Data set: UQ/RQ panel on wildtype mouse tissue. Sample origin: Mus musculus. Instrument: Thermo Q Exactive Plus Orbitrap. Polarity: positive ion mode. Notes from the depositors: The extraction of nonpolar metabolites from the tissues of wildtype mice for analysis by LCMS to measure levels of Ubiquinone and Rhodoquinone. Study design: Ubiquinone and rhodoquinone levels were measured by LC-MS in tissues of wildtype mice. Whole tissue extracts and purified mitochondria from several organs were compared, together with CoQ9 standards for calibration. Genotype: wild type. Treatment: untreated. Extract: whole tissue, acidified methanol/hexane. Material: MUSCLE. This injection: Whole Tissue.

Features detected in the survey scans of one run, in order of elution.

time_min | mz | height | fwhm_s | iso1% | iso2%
6.06 | 675.498 | 3.6e4 | 7 | - | -
6.06 | 930.672 | 3.1e4 | 10 | - | -
6.06 | 874.805 | 2.7e4 | 15 | - | -
6.06 | 825.575 | 2.6e4 | 6 | - | -
6.06 | 810.545 | 2.6e4 | 12 | - | -
6.06 | 723.500 | 2.4e4 | 39 | - | -
6.06 | 624.586 | 2.0e4 | 10 | - | -
6.08 | 737.541 | 3.4e4 | 8 | - | -
6.08 | 672.533 | 2.4e4 | 12 | - | -
6.09 | 961.705 | 2.4e4 | 4 | - | -
6.09 | 812.632 | 2.3e4 | 7 | - | -
6.10 | 666.597 | 3.4e4 | 4 | - | -
6.10 | 851.596 | 2.1e4 | 7 | - | -
6.11 | 853.602 | 2.6e4 | 4 | 66 | -
6.11 | 877.625 | 2.4e4 | 9 | - | -
6.11 | 847.637 | 2.3e4 | 7 | - | -
6.12 | 666.606 | 3.6e4 | 21 | - | -
6.13 | 785.594 | 3.3e4 | 6 | - | -
6.14 | 872.750 | 3.9e4 | 5 | - | -
6.14 | 793.570 | 3.1e4 | 6 | - | -
6.14 | 772.622 | 1.9e4 | 24 | - | -
6.15 | 949.680 | 4.7e4 | 3 | - | -
6.15 | 815.660 | 3.3e4 | 9 | - | -
6.15 | 635.440 | 2.6e4 | 6 | - | -
6.15 | 761.574 | 2.4e4 | 6 | - | -
6.15 | 828.622 | 2.2e4 | 6 | - | -
6.17 | 797.657 | 2.8e4 | 4 | - | -
6.17 | 880.731 | 2.4e4 | 7 | - | -
6.17 | 691.488 | 2.1e4 | 9 | - | -
6.18 | 888.761 | 3.3e4 | 4 | - | -
6.19 | 675.502 | 3.3e4 | 4 | - | -
6.19 | 829.623 | 3.3e4 | 13 | - | -
6.19 | 755.566 | 3.1e4 | 36 | - | -
6.19 | 636.592 | 3.0e4 | 37 | - | -
6.19 | 688.527 | 2.7e4 | 10 | - | -
6.19 | 661.445 | 2.5e4 | 10 | - | -
6.19 | 758.597 | 2.4e4 | 23 | - | -
6.19 | 726.456 | 2.4e4 | 47 | - | -
6.19 | 603.447 | 2.3e4 | 18 | 42 | -
6.19 | 744.577 | 2.1e4 | 12 | - | -
6.19 | 726.582 | 2.1e4 | 16 | 56 | 52
6.19 | 642.591 | 2.0e4 | 6 | - | -
6.19 | 750.524 | 1.9e4 | 10 | - | -
6.20 | 926.697 | 4.7e4 | 13 | - | -
6.20 | 751.502 | 2.0e4 | 6 | - | -
6.21 | 705.509 | 2.4e4 | 30 | - | -
6.21 | 968.703 | 2.2e4 | 6 | - | -
6.21 | 810.562 | 2.1e4 | 6 | - | -
6.21 | 816.646 | 2.0e4 | 11 | - | -
6.21 | 781.602 | 2.0e4 | 17 | 74 | -
6.23 | 840.688 | 4.1e4 | 10 | - | -
6.23 | 811.574 | 3.6e4 | 10 | - | -
6.23 | 948.826 | 3.2e4 | 6 | - | -
6.23 | 654.602 | 3.1e4 | 36 | 52 | -
6.23 | 950.657 | 3.1e4 | 5 | - | -
6.23 | 661.434 | 2.6e4 | 4 | - | -
6.23 | 995.706 | 2.2e4 | 10 | - | -
6.24 | 785.578 | 4.4e4 | 25 | - | -
6.24 | 747.525 | 4.1e4 | 73 | - | -
6.24 | 802.607 | 4.0e4 | 95 | - | -
6.24 | 837.585 | 3.8e4 | 14 | - | -
6.24 | 957.710 | 3.8e4 | 38 | - | -
6.24 | 825.593 | 3.7e4 | 15 | - | -
6.24 | 827.600 | 3.6e4 | 22 | 74 | -
6.24 | 888.745 | 3.4e4 | 7 | - | -
6.24 | 774.564 | 3.2e4 | 25 | - | -
6.24 | 783.615 | 3.2e4 | 8 | - | -
6.24 | 797.549 | 2.9e4 | 8 | - | -
6.24 | 674.499 | 2.9e4 | 30 | - | -
6.24 | 900.675 | 2.8e4 | 4 | - | -
6.24 | 801.480 | 2.6e4 | 11 | - | -
6.24 | 666.457 | 2.6e4 | 31 | - | -
6.24 | 643.451 | 2.5e4 | 13 | - | -
6.24 | 812.642 | 2.5e4 | 11 | - | -
6.24 | 737.516 | 2.4e4 | 7 | - | -
6.24 | 624.594 | 2.3e4 | 10 | 62 | -
6.24 | 818.596 | 2.2e4 | 14 | - | -
6.24 | 949.808 | 2.2e4 | 2 | - | -
6.25 | 774.432 | 3.8e4 | 70 | - | -
6.25 | 608.580 | 2.6e4 | 10 | - | -
6.25 | 623.375 | 2.6e4 | 55 | - | -
6.25 | 733.549 | 2.5e4 | 22 | - | -
6.25 | 723.491 | 2.0e4 | 7 | - | -
6.26 | 626.588 | 4.6e4 | 121 | - | -
6.26 | 814.639 | 4.5e4 | 16 | 64 | -
6.26 | 675.496 | 4.3e4 | 6 | - | -
6.26 | 949.661 | 4.2e4 | 6 | - | -
6.26 | 952.691 | 4.2e4 | 8 | - | -
6.26 | 683.442 | 4.2e4 | 35 | - | -
6.26 | 639.409 | 3.7e4 | 41 | - | -
6.26 | 788.601 | 3.6e4 | 12 | - | -
6.26 | 648.472 | 3.5e4 | 16 | - | -
6.26 | 786.594 | 3.1e4 | 32 | - | -
6.26 | 624.599 | 3.0e4 | 10 | - | -
6.26 | 634.645 | 2.9e4 | 49 | - | -
6.26 | 792.551 | 2.9e4 | 6 | - | -
6.26 | 833.594 | 2.7e4 | 54 | 67 | -
6.26 | 667.418 | 2.5e4 | 3 | - | -
6.26 | 964.716 | 2.4e4 | 12 | - | -
6.26 | 830.629 | 2.3e4 | 24 | 83 | -
